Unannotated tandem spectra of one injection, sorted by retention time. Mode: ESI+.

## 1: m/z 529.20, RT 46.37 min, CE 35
#1 162.86=127
#2 187.12=35
#3 204.98=74
#4 223.15=379
#5 233.15=50
#6 263.02=192
#7 271.12=41
#8 280.96=27
#9 289.10=89
#10 306.95=591
#11 367.16=143
#12 449.05=39
#13 467.51=41
#14 475.12=44
#15 485.35=36
#16 492.97=374
#17 510.93=999
#18 519.88=30

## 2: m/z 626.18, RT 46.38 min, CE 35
#1 398.29=118
#2 421.07=80
#3 433.09=125
#4 434.25=77
#5 462.54=78
#6 477.34=66
#7 481.67=169
#8 482.28=49
#9 491.26=65
#10 538.14=107
#11 542.06=186
#12 567.89=255
#13 583.25=149
#14 584.38=999
#15 605.57=92
#16 610.74=116
#17 611.39=137
#18 613.33=200

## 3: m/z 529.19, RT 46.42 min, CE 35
#1 163.02=64
#2 223.16=138
#3 263.05=79
#4 271.00=43
#5 289.07=99
#6 291.10=84
#7 306.92=238
#8 356.14=51
#9 367.24=158
#10 393.42=43
#11 403.25=43
#12 425.10=44
#13 447.92=47
#14 467.34=147
#15 485.35=125
#16 493.05=292
#17 501.29=51
#18 511.04=999

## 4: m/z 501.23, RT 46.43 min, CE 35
#1 217.23=23
#2 223.14=26
#3 235.13=96
#4 253.21=98
#5 313.23=41
#6 339.34=32
#7 346.93=38
#8 357.25=23
#9 395.26=95
#10 397.20=29
#11 415.16=30
#12 421.24=15
#13 439.04=36
#14 447.30=24
#15 457.23=999
#16 458.11=16
#17 465.17=55
#18 483.33=106

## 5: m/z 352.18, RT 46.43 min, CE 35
#1 122.98=12
#2 162.89=39
#3 173.10=16
#4 187.09=56
#5 188.99=19
#6 198.01=39
#7 201.14=104
#8 205.13=17
#9 211.19=14
#10 219.06=15
#11 229.05=472
#12 245.49=15
#13 247.04=999
#14 270.42=18
#15 305.83=21
#16 333.62=54
#17 334.29=616
#18 337.86=16

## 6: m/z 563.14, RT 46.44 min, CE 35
#1 177.07=162
#2 247.14=177
#3 322.17=119
#4 329.05=345
#5 355.24=97
#6 376.77=137
#7 401.32=105
#8 421.27=133
#9 429.08=120
#10 439.09=104
#11 469.23=133
#12 517.09=184
#13 526.19=104
#14 527.09=232
#15 531.02=211
#16 535.36=209
#17 544.23=999
#18 545.26=845

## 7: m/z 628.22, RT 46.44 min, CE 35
#1 380.43=88
#2 433.03=81
#3 466.12=176
#4 467.38=98
#5 480.12=141
#6 481.61=75
#7 482.29=107
#8 484.26=89
#9 538.20=135
#10 567.53=106
#11 568.51=100
#12 583.57=107
#13 584.37=999
#14 591.68=88
#15 609.92=116
#16 610.79=135
#17 611.59=114
#18 618.89=154

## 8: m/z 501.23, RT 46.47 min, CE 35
#1 217.03=21
#2 235.08=170
#3 253.10=93
#4 313.15=49
#5 339.28=24
#6 346.60=26
#7 347.20=31
#8 395.25=110
#9 397.27=43
#10 415.19=40
#11 421.32=46
#12 439.26=59
#13 447.33=39
#14 457.18=999
#15 458.09=43
#16 465.20=60
#17 483.07=192
#18 492.12=18

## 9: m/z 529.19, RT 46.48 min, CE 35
#1 162.41=169
#2 223.07=456
#3 272.14=331
#4 290.97=152
#5 367.26=999
#6 409.39=329
#7 437.22=228
#8 449.42=168
#9 458.41=202
#10 467.35=308
#11 468.31=179
#12 471.69=567
#13 483.29=151
#14 485.40=724
#15 501.33=218
#16 510.46=235
#17 511.48=683
#18 512.44=141

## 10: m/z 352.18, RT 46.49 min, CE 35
#1 122.93=16
#2 150.95=10
#3 152.04=13
#4 163.01=61
#5 173.13=11
#6 187.03=72
#7 189.12=12
#8 198.14=25
#9 201.14=140
#10 205.11=20
#11 211.10=23
#12 219.04=22
#13 229.08=519
#14 247.11=999
#15 264.79=10
#16 306.14=28
#17 316.14=11
#18 334.20=840

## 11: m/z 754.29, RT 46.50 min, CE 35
#1 331.26=34
#2 347.28=24
#3 349.15=25
#4 367.28=73
#5 375.25=225
#6 383.19=27
#7 393.01=24
#8 407.13=47
#9 409.30=41
#10 425.22=300
#11 427.22=76
#12 435.22=26
#13 443.26=70
#14 453.26=62
#15 471.14=999
#16 718.12=41
#17 718.98=29
#18 735.37=30

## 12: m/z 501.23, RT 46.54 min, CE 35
#1 177.04=52
#2 217.21=93
#3 235.09=413
#4 253.07=238
#5 261.46=29
#6 295.32=41
#7 339.18=70
#8 346.21=24
#9 357.31=23
#10 395.16=72
#11 397.29=35
#12 415.20=29
#13 421.26=21
#14 439.30=152
#15 447.10=31
#16 457.25=999
#17 465.18=110
#18 483.05=361

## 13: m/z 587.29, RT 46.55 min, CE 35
#1 181.99=44
#2 214.20=50
#3 233.18=82
#4 238.12=73
#5 259.12=352
#6 266.07=203
#7 293.03=72
#8 320.99=61
#9 329.12=109
#10 355.16=80
#11 406.13=515
#12 417.26=123
#13 474.23=309
#14 502.20=810
#15 542.27=44
#16 559.39=53
#17 569.63=153
#18 570.27=999

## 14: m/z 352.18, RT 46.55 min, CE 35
#1 123.06=11
#2 163.05=62
#3 173.29=16
#4 187.00=61
#5 188.98=11
#6 198.04=39
#7 201.12=114
#8 204.89=22
#9 211.10=21
#10 218.95=18
#11 229.11=497
#12 247.05=999
#13 265.23=36
#14 270.47=21
#15 306.19=47
#16 334.20=601
#17 335.08=18
#18 343.04=16

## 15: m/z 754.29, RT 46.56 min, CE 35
#1 281.21=17
#2 347.12=27
#3 367.16=57
#4 375.19=175
#5 377.17=19
#6 383.27=20
#7 389.29=22
#8 391.14=19
#9 393.16=21
#10 407.16=24
#11 409.19=68
#12 425.28=347
#13 427.28=69
#14 435.17=46
#15 443.26=68
#16 453.13=69
#17 471.14=999
#18 718.56=64

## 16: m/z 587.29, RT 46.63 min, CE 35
#1 182.04=48
#2 214.01=45
#3 233.21=70
#4 238.10=75
#5 259.18=313
#6 265.36=39
#7 266.02=191
#8 293.11=51
#9 321.11=65
#10 329.20=150
#11 355.20=76
#12 406.24=429
#13 417.23=141
#14 474.26=363
#15 502.21=753
#16 542.32=50
#17 559.25=37
#18 570.25=999

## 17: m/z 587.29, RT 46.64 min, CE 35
#1 233.09=112
#2 238.15=116
#3 259.12=446
#4 265.98=320
#5 320.99=87
#6 329.20=162
#7 355.16=89
#8 406.21=621
#9 407.19=160
#10 417.33=177
#11 474.23=329
#12 475.25=110
#13 502.23=747
#14 503.29=402
#15 542.13=93
#16 569.63=89
#17 570.27=999
#18 571.26=483

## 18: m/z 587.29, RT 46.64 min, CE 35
#1 239.10=86
#2 259.14=276
#3 260.14=227
#4 266.08=200
#5 267.09=163
#6 330.14=110
#7 406.17=226
#8 407.21=571
#9 408.26=141
#10 418.30=153
#11 475.22=299
#12 476.23=103
#13 502.38=212
#14 503.24=661
#15 504.26=284
#16 543.44=85
#17 571.17=999
#18 572.30=435

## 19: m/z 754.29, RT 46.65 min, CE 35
#1 321.24=21
#2 331.13=17
#3 347.24=48
#4 367.07=35
#5 375.28=272
#6 383.26=40
#7 393.16=22
#8 407.15=33
#9 409.26=53
#10 425.21=325
#11 427.29=57
#12 435.32=43
#13 443.23=77
#14 453.22=60
#15 471.18=999
#16 489.23=23
#17 591.10=17
#18 718.55=36

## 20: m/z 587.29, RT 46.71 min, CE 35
#1 182.04=54
#2 233.16=65
#3 238.12=92
#4 259.17=360
#5 265.46=33
#6 266.10=205
#7 293.12=66
#8 321.03=47
#9 329.23=154
#10 355.11=79
#11 406.26=469
#12 417.32=139
#13 474.19=318
#14 502.22=791
#15 542.13=68
#16 559.26=44
#17 569.60=137
#18 570.29=999

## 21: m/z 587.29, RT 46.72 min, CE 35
#1 233.13=117
#2 238.09=129
#3 259.14=493
#4 260.03=119
#5 265.96=356
#6 321.06=102
#7 329.17=245
#8 355.17=118
#9 406.19=846
#10 407.28=183
#11 417.23=213
#12 474.18=334
#13 475.29=144
#14 502.24=964
#15 503.25=328
#16 569.57=125
#17 570.26=999
#18 571.23=564

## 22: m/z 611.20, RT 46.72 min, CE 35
#1 194.97=112
#2 219.01=85
#3 303.13=627
#4 345.07=190
#5 362.44=75
#6 369.15=81
#7 399.37=74
#8 447.17=540
#9 449.19=470
#10 463.12=117
#11 464.98=999
#12 489.11=180
#13 557.22=131
#14 567.27=362
#15 575.20=517
#16 592.67=361
#17 593.45=323
#18 594.39=121

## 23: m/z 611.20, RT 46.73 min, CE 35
#1 303.25=119
#2 328.29=147
#3 329.13=168
#4 364.17=999
#5 432.21=143
#6 447.28=159
#7 449.30=145
#8 450.33=153
#9 464.74=196
#10 466.05=136
#11 489.80=129
#12 530.27=166
#13 536.37=166
#14 558.35=163
#15 568.09=360
#16 568.74=210
#17 588.28=118
#18 594.35=170

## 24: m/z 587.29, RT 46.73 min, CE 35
#1 259.15=242
#2 260.12=211
#3 261.12=86
#4 265.98=196
#5 266.96=200
#6 330.18=123
#7 406.17=190
#8 407.18=490
#9 408.17=304
#10 418.29=132
#11 419.26=124
#12 475.18=275
#13 476.30=308
#14 502.35=101
#15 503.29=655
#16 504.33=671
#17 571.25=612
#18 572.23=999

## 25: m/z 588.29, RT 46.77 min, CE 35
#1 214.13=60
#2 233.09=103
#3 238.08=130
#4 259.13=449
#5 260.22=88
#6 266.01=315
#7 321.07=75
#8 329.13=179
#9 355.13=90
#10 406.15=606
#11 407.19=170
#12 417.21=196
#13 474.19=299
#14 475.23=120
#15 502.20=721
#16 503.32=287
#17 570.20=999
#18 571.33=474

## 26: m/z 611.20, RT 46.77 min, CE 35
#1 303.11=310
#2 345.12=194
#3 361.26=168
#4 362.26=250
#5 363.30=139
#6 431.15=162
#7 447.09=686
#8 449.18=999
#9 465.07=781
#10 489.01=234
#11 490.83=173
#12 524.63=105
#13 557.00=181
#14 567.34=411
#15 575.02=713
#16 592.47=144
#17 593.17=490
#18 599.91=81

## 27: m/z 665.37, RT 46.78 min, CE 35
#1 333.02=158
#2 355.35=145
#3 359.36=217
#4 392.94=158
#5 454.88=195
#6 457.16=270
#7 479.31=134
#8 503.31=350
#9 519.02=298
#10 536.31=146
#11 575.87=141
#12 604.97=146
#13 615.50=216
#14 621.28=345
#15 629.14=170
#16 645.40=144
#17 646.69=581
#18 647.41=999

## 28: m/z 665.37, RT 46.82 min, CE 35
#1 253.41=258
#2 333.04=279
#3 359.11=483
#4 393.05=736
#5 457.04=432
#6 458.91=253
#7 475.34=713
#8 498.63=765
#9 519.36=323
#10 533.41=276
#11 551.35=487
#12 567.67=280
#13 621.50=454
#14 622.22=469
#15 628.89=712
#16 646.25=513
#17 646.88=999
#18 647.72=801

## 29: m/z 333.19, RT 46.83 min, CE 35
#1 104.97=18
#2 106.90=178
#3 135.02=390
#4 152.97=557
#5 162.83=15
#6 164.95=17
#7 170.88=999
#8 249.15=14
#9 261.22=29
#10 279.09=53
#11 287.17=14
#12 297.12=185
#13 303.02=21
#14 305.27=19
#15 315.11=249

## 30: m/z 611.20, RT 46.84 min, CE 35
#1 238.07=210
#2 361.24=282
#3 362.27=667
#4 364.35=917
#5 370.21=224
#6 396.39=350
#7 400.41=210
#8 413.19=247
#9 418.23=827
#10 432.25=316
#11 449.84=467
#12 465.04=251
#13 465.93=720
#14 490.04=518
#15 558.38=292
#16 568.04=621
#17 576.14=589
#18 594.28=999

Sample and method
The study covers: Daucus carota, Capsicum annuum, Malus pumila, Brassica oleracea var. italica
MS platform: LTQ-FT (Thermo Fisher Scientific)
Sample: isolate: KDRI2022_SE62_KP011; organism: Citrus sinensis; tissue: peeled fruit
Data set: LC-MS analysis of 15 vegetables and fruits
